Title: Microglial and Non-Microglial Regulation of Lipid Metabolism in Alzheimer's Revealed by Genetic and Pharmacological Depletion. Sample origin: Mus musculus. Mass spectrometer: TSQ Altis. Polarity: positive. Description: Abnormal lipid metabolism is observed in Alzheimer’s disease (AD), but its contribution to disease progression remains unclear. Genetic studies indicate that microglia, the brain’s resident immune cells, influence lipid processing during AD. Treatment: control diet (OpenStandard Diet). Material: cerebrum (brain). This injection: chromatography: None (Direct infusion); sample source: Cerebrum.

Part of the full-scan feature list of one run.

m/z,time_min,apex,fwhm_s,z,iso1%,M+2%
778.9,6.24,5.8e5,4,-,-,-
605.8,6.24,5.8e5,8,-,-,-
927.3,6.25,9.8e5,5,1,55,-
611.5,6.25,4.6e5,16,-,-,-
919.7,6.27,1.1e6,16,-,-,-
806.3,6.27,9.4e5,7,-,-,-
871.5,6.27,6.2e5,14,-,-,-
996.2,6.27,5.5e5,20,-,-,-
822.8,6.27,5.2e5,23,-,-,-
870.5,6.27,4.9e5,28,-,-,-
958.0,6.28,5.4e5,12,-,-,-
982.3,6.28,5.3e5,20,-,-,-
865.4,6.29,5.3e5,31,-,-,-
883.3,6.29,5.2e5,10,-,-,-
908.3,6.29,5.1e5,30,-,-,-
856.3,6.29,5.0e5,16,-,-,-
940.0,6.29,5.0e5,12,-,-,-
951.5,6.29,4.8e5,4,-,-,-
930.8,6.29,4.7e5,16,-,-,-
840.9,6.31,8.2e5,14,-,-,-
753.7,6.31,7.4e5,14,-,-,-
919.4,6.31,7.2e5,10,-,-,-
998.1,6.31,6.4e5,39,-,-,-
961.3,6.31,6.2e5,13,1,77,-
944.9,6.31,5.8e5,23,-,-,-
959.5,6.31,4.9e5,25,-,-,-
917.2,6.31,4.9e5,10,-,-,-
999.5,6.31,4.9e5,15,-,-,-
948.7,6.31,4.9e5,8,-,-,-
988.0,6.31,4.7e5,71,-,-,-
838.3,6.32,6.8e5,10,-,-,-
976.3,6.32,6.7e5,17,-,-,-
943.1,6.32,5.7e5,10,-,-,-
890.9,6.32,5.4e5,12,-,-,-
878.3,6.32,5.3e5,9,-,-,-
875.2,6.32,5.3e5,22,-,-,-
882.2,6.32,5.1e5,21,-,-,-
896.9,6.32,4.8e5,7,-,-,-
950.5,6.32,4.7e5,27,-,-,-
956.4,6.33,5.9e5,10,-,-,-
903.5,6.33,5.8e5,40,-,-,-
845.4,6.33,5.8e5,19,-,-,-
673.4,6.33,5.7e5,55,-,-,-
867.9,6.33,4.8e5,10,-,-,-
898.0,6.33,4.7e5,14,-,-,-
826.6,6.35,8.7e5,8,-,-,-
924.1,6.35,5.1e5,16,-,-,-
964.6,6.36,6.1e5,29,-,-,-
954.2,6.36,5.9e5,36,-,-,-
960.0,6.36,5.6e5,7,-,-,-
705.5,6.36,5.0e5,26,-,-,-
711.3,6.36,5.0e5,21,-,-,-
983.9,6.36,4.7e5,22,-,-,-
663.2,6.37,6.6e5,10,-,-,-
914.6,6.37,6.3e5,10,-,-,-
671.2,6.37,5.8e5,14,-,-,-
707.5,6.37,5.8e5,30,-,-,-
872.0,6.37,5.4e5,19,-,-,-
657.8,6.37,5.3e5,12,-,-,-
846.8,6.37,5.3e5,18,-,-,-
900.1,6.37,5.2e5,6,-,-,-
889.0,6.37,5.1e5,23,-,-,-
616.0,6.37,5.0e5,13,-,-,-
967.7,6.37,5.0e5,54,-,-,-
653.5,6.37,4.9e5,18,-,-,-
730.2,6.37,4.6e5,24,-,-,-
724.5,6.39,6.4e5,31,-,-,-
687.5,6.39,6.0e5,35,-,-,-
892.4,6.39,4.9e5,12,-,-,-
893.4,6.39,4.8e5,16,-,-,-
863.1,6.39,4.7e5,23,-,-,-
971.1,6.40,6.0e5,27,1,84,-
954.3,6.40,5.3e5,26,-,-,-
918.0,6.40,5.1e5,21,-,-,-
926.3,6.41,5.7e5,23,-,-,-
915.8,6.41,5.7e5,24,-,-,-
980.2,6.41,4.8e5,4,-,-,-
867.4,6.43,5.8e5,16,-,-,-
869.4,6.43,5.1e5,18,-,-,-
925.4,6.43,5.1e5,10,-,-,-
964.9,6.43,4.9e5,8,-,-,-
829.3,6.44,7.2e5,14,1,70,-
827.6,6.44,6.2e5,21,-,-,-
901.6,6.44,5.6e5,47,-,-,-
828.5,6.44,5.3e5,16,-,-,-
811.1,6.44,5.3e5,6,-,-,-
830.8,6.44,5.1e5,25,-,-,-
982.0,6.44,5.1e5,18,-,-,-
832.2,6.45,5.1e5,7,-,-,-
615.1,6.47,6.2e5,5,-,-,-
962.8,6.47,4.9e5,26,-,-,-
982.6,6.47,4.7e5,19,-,-,-
959.9,6.48,5.4e5,10,1,91,-
935.4,6.48,4.9e5,22,-,-,-
988.9,6.48,4.8e5,51,-,-,-
978.2,6.48,4.7e5,17,1,91,-
806.9,6.49,6.8e5,10,-,-,-
829.6,6.49,6.1e5,16,-,-,-
995.7,6.49,5.5e5,10,-,-,-
860.5,6.49,5.1e5,10,-,-,-
952.2,6.49,4.9e5,10,-,-,-
995.2,6.49,4.8e5,24,-,-,-
831.3,6.51,6.5e5,5,-,-,-
904.2,6.51,5.5e5,22,-,-,-
928.8,6.51,5.2e5,23,-,-,-
643.5,6.51,4.7e5,40,-,-,-
868.1,6.52,5.3e5,11,-,-,-
861.1,6.52,5.1e5,9,-,-,-
751.0,6.53,7.6e5,14,-,-,-
876.4,6.53,4.9e5,37,-,-,-
823.7,6.55,5.0e5,28,-,-,-
923.2,6.56,6.1e5,6,-,-,-
901.0,6.56,5.0e5,10,-,-,-
985.7,6.56,4.8e5,24,-,-,-
673.0,6.56,4.7e5,18,-,-,-
967.5,6.56,4.7e5,22,-,-,-
722.1,6.57,6.1e5,22,-,-,-
735.9,6.57,5.8e5,6,-,-,-
909.8,6.57,4.7e5,5,-,-,-
934.3,6.59,5.6e5,8,-,-,-
713.5,6.59,5.6e5,14,-,-,-
882.7,6.59,5.1e5,33,-,-,-
707.2,6.59,4.8e5,15,-,-,-
946.4,6.60,5.2e5,15,-,-,-
977.4,6.60,5.0e5,12,1,96,-
820.0,6.61,6.4e5,2,-,-,-
910.6,6.61,5.5e5,2,-,-,-
928.7,6.61,5.4e5,13,1,80,-
940.7,6.61,5.0e5,35,-,-,-
645.8,6.61,4.8e5,12,-,-,-
715.0,6.63,6.2e5,6,-,-,-
835.3,6.63,5.4e5,6,-,-,-
916.7,6.63,5.3e5,21,-,-,-
848.9,6.64,9.6e5,6,-,-,-
957.8,6.64,6.8e5,13,-,-,-
735.4,6.65,1.1e6,55,-,-,-
802.8,6.65,7.9e5,6,-,-,-
906.2,6.67,4.9e5,37,-,-,-
893.0,6.67,4.9e5,4,-,-,-
840.4,6.68,8.3e5,6,-,-,-
842.9,6.68,7.0e5,15,-,-,-
925.7,6.68,6.6e5,9,-,-,-
897.6,6.68,6.0e5,46,-,-,-
828.4,6.68,5.7e5,13,-,-,-
928.3,6.68,4.7e5,24,-,-,-
937.8,6.68,4.6e5,14,-,-,-
805.6,6.69,1.7e6,19,-,-,-
943.5,6.69,8.9e5,5,-,-,-
837.6,6.69,5.2e5,19,-,-,-
801.1,6.71,5.4e5,7,-,-,-
831.2,6.71,4.9e5,10,-,-,-
893.7,6.71,4.8e5,9,-,-,-
696.2,6.72,1.0e6,11,-,-,-
810.0,6.72,7.7e5,6,-,-,-
889.4,6.72,5.2e5,22,-,-,-
940.4,6.72,5.1e5,9,-,-,-
638.0,6.72,4.7e5,17,-,-,-
848.5,6.73,1.1e6,38,-,-,-
716.0,6.73,9.9e5,17,-,-,-
634.2,6.73,5.7e5,6,-,-,-
990.8,6.73,5.5e5,10,-,-,-
674.3,6.73,5.2e5,44,-,-,-
754.8,6.75,1.2e6,10,-,-,-
857.1,6.75,5.4e5,12,-,-,-
873.4,6.75,5.2e5,18,-,-,-
732.9,6.75,4.6e5,10,-,-,-
828.9,6.76,7.3e5,18,-,-,-
829.9,6.76,6.6e5,19,-,-,-
970.8,6.76,6.0e5,10,-,-,-
825.7,6.76,5.7e5,12,-,-,-
945.2,6.76,5.0e5,5,-,-,-
746.1,6.77,6.3e5,7,-,-,-
890.3,6.77,5.4e5,14,-,-,-
965.0,6.77,5.2e5,18,1,90,-
955.3,6.77,5.1e5,7,-,-,-
898.2,6.77,4.7e5,6,-,-,-
876.9,6.77,4.6e5,12,-,-,-
946.5,6.79,5.7e5,6,-,-,-
763.9,6.79,5.1e5,12,-,-,-
880.5,6.79,5.0e5,29,-,-,-
902.6,6.79,4.9e5,12,-,-,-
959.6,6.79,4.7e5,10,-,-,-
677.4,6.80,6.8e5,28,-,-,-
760.3,6.81,6.7e5,4,-,-,-
996.5,6.81,4.9e5,17,-,-,-
868.0,6.83,4.8e5,7,-,-,-
992.9,6.83,4.7e5,19,1,96,-
605.1,6.84,5.7e5,9,-,-,-
864.5,6.85,6.0e5,5,-,-,-
856.2,6.85,5.7e5,8,-,-,-
970.0,6.85,5.4e5,5,-,-,-
947.5,6.85,5.2e5,17,-,-,-
845.1,6.85,5.2e5,16,-,-,-
820.1,6.85,5.2e5,6,-,-,-
837.5,6.85,4.9e5,4,-,-,-
827.0,6.87,5.4e5,14,-,-,-
992.4,6.88,5.0e5,13,-,-,-
967.0,6.91,4.6e5,11,-,-,-
891.8,6.92,4.9e5,23,-,-,-
854.9,6.93,6.0e5,2,-,-,-
